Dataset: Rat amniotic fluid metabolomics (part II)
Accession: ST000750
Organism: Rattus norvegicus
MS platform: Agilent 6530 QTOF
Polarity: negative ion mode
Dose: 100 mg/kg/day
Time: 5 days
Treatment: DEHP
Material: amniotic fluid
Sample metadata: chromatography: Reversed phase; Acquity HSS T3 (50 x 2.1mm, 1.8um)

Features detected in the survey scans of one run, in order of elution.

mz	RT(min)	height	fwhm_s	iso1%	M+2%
248.975	4.30	1.9e3	5	-	-
394.987	4.30	1.1e3	7	-	-
343.071	4.30	1.4e3	6	-	-
189.012	4.31	2.9e3	8	-	-
327.000	4.31	2.1e3	10	-	-
265.030	4.32	3.0e3	8	-	-
241.069	4.32	2.4e3	7	-	-
282.104	4.32	1.7e3	5	-	-
333.021	4.32	1.0e3	8	-	-
316.969	4.32	1.0e3	10	-	-
158.082	4.34	1.6e3	12	-	-
131.064	4.35	1.6e3	6	-	-
181.019	4.37	1.3e3	4	-	-
145.043	4.38	3.5e3	4	-	-
310.933	4.40	1.4e3	7	-	-
343.084	4.46	1.3e3	12	26	-
342.088	4.48	3.0e3	4	-	-
136.863	4.49	9.6e2	35	-	-
130.963	4.50	1.0e3	24	-	-
207.930	4.52	1.1e3	14	-	-
310.931	4.53	1.7e3	20	-	-
248.962	4.53	1.6e3	10	-	-
215.032	4.53	1.0e3	5	-	-
102.957	4.55	2.3e3	22	-	-
178.975	4.55	1.6e3	46	-	-
175.959	4.55	9.8e2	8	-	-
281.111	4.58	3.5e3	13	17	-
130.086	4.58	1.3e3	4	-	-
215.033	4.59	1.3e3	8	-	-
349.099	4.59	9.2e2	4	-	-
207.050	4.60	9.3e2	28	-	-
166.925	4.62	1.4e3	40	-	-
316.971	4.67	1.1e3	8	-	-
401.025	4.69	9.1e2	6	-	-
265.030	4.70	4.4e3	13	-	-
327.001	4.70	3.1e3	13	-	-
433.145	4.70	1.8e3	5	-	-
160.842	4.70	1.4e3	8	-	-
349.088	4.71	3.0e3	6	-	-
248.986	4.71	2.4e3	3	-	-
333.026	4.71	1.6e3	11	-	-
339.058	4.71	1.3e3	6	-	-
130.161	4.71	1.0e3	6	-	-
309.118	4.71	1.0e3	9	-	-
479.045	4.71	9.3e2	6	-	-
343.070	4.71	3.8e3	5	21	-
411.059	4.71	1.8e3	7	-	-
427.128	4.71	1.4e3	4	-	-
162.838	4.71	1.2e3	6	-	-
85.066	4.71	1.2e3	5	-	-
495.115	4.71	9.9e2	4	-	-
225.045	4.72	1.3e3	7	-	-
255.001	4.72	1.3e3	7	-	-
241.069	4.75	2.3e3	14	-	-
165.020	4.76	1.4e3	12	-	-
394.987	4.76	1.1e3	9	-	-
215.035	4.77	1.1e3	12	-	-
246.038	4.77	1.1e3	6	-	-
178.978	4.81	1.3e3	7	-	-
200.020	4.86	1.4e3	8	-	-
188.035	4.88	2.6e3	10	-	-
248.968	4.88	1.5e3	3	-	-
230.104	4.96	1.5e3	5	-	-
130.087	4.98	1.5e3	35	-	-
232.118	4.99	4.6e3	8	16	-
207.931	4.99	1.4e3	53	-	-
191.019	5.00	1.3e3	26	-	-
197.032	5.02	1.2e3	6	-	-
363.072	5.04	2.0e3	8	-	-
315.097	5.05	2.9e3	11	-	-
230.103	5.06	1.8e3	13	-	-
130.963	5.07	1.2e3	12	-	-
365.069	5.07	9.3e2	9	-	-
235.925	5.08	1.0e3	37	-	-
248.961	5.11	2.3e3	33	-	-
257.071	5.15	9.5e2	4	-	-
238.931	5.16	1.0e3	13	-	-
300.901	5.16	9.3e2	26	-	-
207.050	5.18	1.1e3	31	-	-
146.937	5.22	9.7e2	13	-	-
261.104	5.24	3.5e3	5	-	-
275.104	5.24	9.2e2	5	-	-
222.016	5.25	9.9e2	4	-	-
249.051	5.27	2.0e3	9	-	-
130.961	5.28	1.1e3	7	-	-
179.054	5.28	9.2e2	17	-	-
256.966	5.29	2.1e3	8	-	-
299.082	5.29	1.0e3	6	-	-
427.022	5.29	9.7e2	6	-	-
233.025	5.29	9.5e2	9	-	-
273.012	5.30	3.0e3	8	-	-
359.035	5.30	2.2e3	5	-	-
402.970	5.30	1.2e3	7	-	-
341.001	5.30	9.7e2	5	-	-
334.983	5.31	2.8e3	7	-	-
324.955	5.31	9.5e2	9	-	-
347.113	5.33	9.1e2	8	-	-
215.035	5.41	9.6e2	7	-	-
235.925	5.43	1.1e3	24	-	-
197.024	5.46	1.2e3	17	-	-
